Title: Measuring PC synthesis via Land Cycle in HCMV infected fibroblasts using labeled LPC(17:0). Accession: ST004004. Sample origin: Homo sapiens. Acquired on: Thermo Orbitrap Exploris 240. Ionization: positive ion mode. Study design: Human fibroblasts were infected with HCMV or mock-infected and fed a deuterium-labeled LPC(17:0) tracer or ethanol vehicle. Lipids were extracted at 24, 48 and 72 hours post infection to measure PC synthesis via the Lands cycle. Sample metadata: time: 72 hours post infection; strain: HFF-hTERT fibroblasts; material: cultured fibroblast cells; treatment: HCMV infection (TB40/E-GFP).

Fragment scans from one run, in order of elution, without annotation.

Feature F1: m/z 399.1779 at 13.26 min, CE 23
116.1068|1 / 134.1171|1 / 380.3527|1 / 381.3552|1 / 399.1777|100

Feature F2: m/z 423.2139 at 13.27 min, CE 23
89.0596|2 / 111.0152|1 / 111.0610|1 / 119.8841|1 / 133.0860|1 / 143.8397|1 / 231.0132|1 / 276.1242|1 / 423.2138|100

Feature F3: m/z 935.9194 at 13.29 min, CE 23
102.1276|100 / 104.7681|18 / 109.7600|17 / 219.8049|18

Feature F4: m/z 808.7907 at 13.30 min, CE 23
85.0984|54 / 591.9853|76 / 606.3846|79 / 699.3193|73 / 767.2862|74 / 808.7986|100

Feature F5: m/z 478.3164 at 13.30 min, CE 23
144.0831|61 / 202.0888|100 / 218.1913|49 / 223.8697|59 / 234.2756|50 / 304.2503|50 / 463.2883|66

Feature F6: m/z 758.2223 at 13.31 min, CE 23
149.0452|13 / 167.0556|9 / 184.0736|12 / 221.0843|20 / 225.0433|9 / 239.0949|20 / 281.0509|38 / 295.1043|10 / 299.0616|100 / 341.0186|16 / 355.0700|49 / 359.0280|38 / 415.0366|47 / 429.0884|56 / 503.1071|59 / 758.2179|7

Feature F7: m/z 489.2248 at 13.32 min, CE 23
113.1178|1 / 219.2701|1 / 377.1875|2 / 409.2148|1 / 418.9981|1 / 433.2514|3 / 489.2252|100

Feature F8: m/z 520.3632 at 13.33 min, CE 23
71.0924|100 / 126.8657|84 / 163.1991|84

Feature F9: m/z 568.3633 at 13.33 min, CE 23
67.0115|60 / 68.0677|57 / 111.1000|65 / 126.0639|54 / 181.9510|55 / 196.2102|63 / 202.0656|100 / 454.7709|61 / 483.2734|74

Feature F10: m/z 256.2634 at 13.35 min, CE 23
256.2632|100

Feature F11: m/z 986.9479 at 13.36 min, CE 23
198.0006|94 / 352.4010|100

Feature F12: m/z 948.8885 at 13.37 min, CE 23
102.1277|100 / 133.1183|4 / 148.0434|4 / 170.8438|5 / 336.0510|6 / 474.2871|4 / 555.9379|4 / 579.5281|5 / 592.5381|8 / 593.5403|9 / 633.5709|5 / 635.5911|8 / 648.5988|12 / 649.6065|12 / 660.6050|10 / 661.6053|22 / 662.6176|8 / 663.6245|8 / 674.6189|6 / 948.9021|7

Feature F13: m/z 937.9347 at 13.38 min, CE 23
102.1277|100 / 103.1310|11

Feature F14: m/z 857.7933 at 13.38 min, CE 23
857.7927|100

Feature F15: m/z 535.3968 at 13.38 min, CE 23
130.8503|1 / 242.1958|2 / 281.0513|2 / 299.0617|4 / 361.2882|2 / 498.1516|1 / 535.3964|100

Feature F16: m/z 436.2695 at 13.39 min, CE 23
50.8952|93 / 268.0745|100 / 321.1391|93 / 405.7971|95

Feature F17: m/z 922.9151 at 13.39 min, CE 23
102.1276|100 / 108.9415|21 / 140.8203|20 / 314.3015|23 / 323.0702|26 / 377.4321|24 / 400.0899|24 / 572.1086|20

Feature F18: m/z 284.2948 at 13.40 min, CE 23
284.2947|100

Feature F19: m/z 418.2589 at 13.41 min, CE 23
87.9091|92 / 102.0926|99 / 122.0958|100 / 139.9921|88 / 278.2472|89 / 338.9727|98

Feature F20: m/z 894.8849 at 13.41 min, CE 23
102.1281|28 / 231.9751|23 / 251.9709|24 / 333.2889|25 / 366.2855|26 / 526.5817|25 / 560.6700|29 / 572.3806|30 / 597.4868|100 / 598.4948|37 / 599.5035|60 / 607.5634|32 / 774.7081|33 / 846.3110|29 / 858.2520|28

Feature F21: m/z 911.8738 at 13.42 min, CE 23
175.0235|5 / 211.9753|5 / 607.5627|6 / 608.5683|55 / 609.5720|100 / 610.5748|81 / 623.5904|9 / 624.5911|6 / 689.3782|5 / 758.7176|5

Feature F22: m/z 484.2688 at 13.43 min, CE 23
89.0596|8 / 106.9350|6 / 107.9667|10 / 133.0858|9 / 170.0907|6 / 247.1445|7 / 267.3170|6 / 295.3511|6 / 399.1778|20 / 467.3592|10 / 484.2747|100

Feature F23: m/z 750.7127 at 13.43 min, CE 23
88.1122|100 / 137.9912|22 / 164.8894|22 / 184.0733|38 / 218.9467|26 / 522.6251|24

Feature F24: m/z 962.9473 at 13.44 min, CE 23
102.1277|100

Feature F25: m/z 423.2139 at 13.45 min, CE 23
73.9842|1 / 89.0597|3 / 391.0174|1 / 423.2141|100

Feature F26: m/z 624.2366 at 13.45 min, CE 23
107.1042|48 / 193.0366|51 / 233.7675|52 / 239.0956|100 / 240.8965|51 / 284.1284|52 / 320.1537|52 / 489.9164|63

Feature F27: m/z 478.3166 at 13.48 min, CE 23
78.9901|100 / 114.9193|96 / 182.9808|100 / 194.7672|92 / 287.8327|94 / 419.8062|95

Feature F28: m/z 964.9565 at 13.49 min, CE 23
102.1277|100 / 103.1311|19 / 105.9545|5 / 222.1140|5 / 376.1475|5 / 435.9426|5 / 547.1599|5 / 610.3705|5 / 678.6472|5 / 872.1199|4

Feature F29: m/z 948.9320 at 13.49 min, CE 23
102.1277|100 / 395.4043|29 / 460.6841|33 / 499.2736|31 / 568.8112|29 / 600.4137|33 / 676.0142|33 / 739.5938|34

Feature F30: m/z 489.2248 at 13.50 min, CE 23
140.0032|1 / 181.9998|1 / 224.7966|1 / 240.9419|1 / 245.8743|1 / 377.1888|2 / 405.0854|1 / 433.2503|2 / 489.2253|100

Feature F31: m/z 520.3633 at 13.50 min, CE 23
179.1749|78 / 218.0987|73 / 220.9417|71 / 253.0596|80 / 335.9344|100 / 366.3093|85

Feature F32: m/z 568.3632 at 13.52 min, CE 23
81.9267|35 / 93.0636|36 / 97.8880|35 / 170.9429|38 / 269.7130|38 / 483.2707|100

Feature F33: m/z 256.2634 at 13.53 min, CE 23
256.2632|100

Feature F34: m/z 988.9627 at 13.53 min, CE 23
128.9075|78 / 244.0769|76 / 359.3238|76 / 472.5260|100

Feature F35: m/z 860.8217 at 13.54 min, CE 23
102.1277|100 / 132.0735|13 / 229.1280|14 / 235.2442|15 / 429.7178|15 / 464.5312|18 / 627.7580|20

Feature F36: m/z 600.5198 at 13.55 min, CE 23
79.0672|67 / 133.0859|100 / 135.8333|67 / 160.8675|68 / 201.7599|72 / 314.0718|68 / 517.6989|66 / 556.0964|76

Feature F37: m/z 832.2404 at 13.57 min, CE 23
100.0119|6 / 115.9355|6 / 124.9610|7 / 167.0561|5 / 186.0386|5 / 208.7935|6 / 221.0845|13 / 225.0437|8 / 239.0950|10 / 281.0517|12 / 299.0625|26 / 303.1317|6 / 355.0699|100 / 355.0959|8 / 359.0287|12 / 380.0704|6 / 415.0367|15 / 429.0890|26 / 490.1447|6 / 503.1084|9

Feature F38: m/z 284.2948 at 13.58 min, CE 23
284.2945|100

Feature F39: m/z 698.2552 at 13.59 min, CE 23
87.8893|19 / 102.1276|100 / 115.8915|20 / 195.8049|20 / 239.0952|41 / 295.1031|38 / 369.1224|33 / 481.4255|30 / 509.4561|41 / 537.4880|32 / 687.1714|21

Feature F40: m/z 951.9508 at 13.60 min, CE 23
102.1276|100 / 103.1312|13

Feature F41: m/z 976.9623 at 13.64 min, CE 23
102.1276|100

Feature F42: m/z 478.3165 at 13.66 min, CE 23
77.0952|100 / 131.8707|87 / 145.9613|100 / 208.9656|81 / 279.1120|92

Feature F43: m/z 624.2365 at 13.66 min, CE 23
71.9998|91 / 73.1069|100 / 142.1875|72 / 168.8912|71 / 221.0845|88 / 264.9521|75 / 508.8341|77

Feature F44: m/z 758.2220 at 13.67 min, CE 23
149.0452|9 / 184.0735|10 / 221.0839|16 / 225.0433|7 / 239.0952|18 / 281.0508|30 / 295.1039|4 / 299.0618|100 / 313.1124|4 / 341.0185|11 / 355.0704|39 / 359.0288|33 / 415.0370|38 / 429.0884|58 / 503.1062|43 / 758.2183|6

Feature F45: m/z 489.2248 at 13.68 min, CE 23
90.0244|1 / 103.8671|1 / 107.9658|1 / 150.0253|1 / 208.1079|1 / 377.1868|1 / 433.2513|2 / 489.2254|100

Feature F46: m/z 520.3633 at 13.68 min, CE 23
56.7923|78 / 78.5209|89 / 95.6618|89 / 136.5124|90 / 156.7596|88 / 173.3605|84 / 179.7455|100 / 225.1084|90 / 468.2935|92

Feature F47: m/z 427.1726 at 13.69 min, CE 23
64.9405|2 / 76.8744|2 / 99.8912|2 / 100.0012|2 / 427.1724|100

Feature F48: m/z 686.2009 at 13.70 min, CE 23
112.9469|7 / 165.8560|7 / 221.0845|9 / 239.0954|19 / 273.0506|6 / 300.0620|7 / 341.0174|11 / 355.0702|41 / 356.0704|22 / 357.0684|31 / 359.0287|23 / 360.0278|14 / 361.0264|30 / 429.0888|60 / 430.0897|38 / 431.0867|100 / 437.3022|7 / 491.0569|10 / 686.1990|11

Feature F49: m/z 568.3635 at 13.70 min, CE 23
81.9252|54 / 89.0758|56 / 102.0291|51 / 155.0302|50 / 297.6986|49 / 311.9754|60 / 322.6961|54 / 454.2001|47 / 483.2709|100 / 500.9044|53

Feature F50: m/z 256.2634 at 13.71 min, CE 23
256.2632|100

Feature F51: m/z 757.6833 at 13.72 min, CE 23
149.0448|3 / 167.0556|1 / 221.0842|3 / 239.0949|3 / 243.1057|1 / 255.7780|1 / 281.0511|6 / 295.1026|2 / 299.0615|17 / 341.0176|2 / 355.0695|8 / 359.0284|6 / 369.1248|1 / 369.3521|1 / 389.3394|16 / 415.0373|7 / 429.0884|11 / 475.0059|1 / 503.1076|11 / 610.4224|1 / 649.1390|1 / 757.6832|100

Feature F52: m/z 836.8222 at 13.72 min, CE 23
102.1276|100 / 129.0374|16 / 141.0916|17 / 188.9466|14 / 190.2002|14 / 215.1815|15 / 344.1936|16 / 836.8337|53

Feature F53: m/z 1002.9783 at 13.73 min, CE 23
207.1044|81 / 229.2679|100 / 434.9041|84 / 771.1293|97 / 964.4339|100

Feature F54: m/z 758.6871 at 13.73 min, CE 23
149.0451|4 / 167.0555|4 / 184.0735|3 / 221.0847|6 / 225.0432|4 / 239.0952|6 / 281.0509|14 / 295.1035|3 / 299.0618|30 / 300.0625|4 / 341.0186|3 / 355.0704|12 / 356.0716|3 / 359.0284|11 / 389.3391|10 / 390.3423|10 / 415.0368|13 / 429.0888|18 / 430.0901|6 / 503.1072|15 / 504.1078|6 / 758.6863|100

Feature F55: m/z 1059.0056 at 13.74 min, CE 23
115.5624|100 / 158.7813|93 / 174.5175|91 / 250.9202|92 / 277.3660|87 / 304.9487|95 / 318.7101|91

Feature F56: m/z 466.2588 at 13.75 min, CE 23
112.9576|80 / 116.1038|76 / 381.1653|100 / 440.4510|84

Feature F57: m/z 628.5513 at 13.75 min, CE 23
66.8644|87 / 84.6188|94 / 123.6500|100 / 128.4904|84 / 139.7661|81 / 143.2126|95 / 153.6045|88 / 235.4633|86 / 301.8051|79 / 309.6090|84 / 359.5797|89

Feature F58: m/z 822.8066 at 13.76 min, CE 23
111.7520|82 / 171.4014|86 / 211.2359|79 / 288.4568|96 / 557.7115|87 / 690.4191|100

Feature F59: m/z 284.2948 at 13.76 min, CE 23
284.2946|100

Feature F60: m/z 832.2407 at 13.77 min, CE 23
213.2282|5 / 221.0843|17 / 225.0433|7 / 239.0953|11 / 254.8575|6 / 280.3013|6 / 281.0521|10 / 295.1037|7 / 299.0618|28 / 355.0696|100 / 359.0292|14 / 429.0890|10 / 480.0867|6 / 489.0577|6 / 503.1076|7 / 582.4650|6
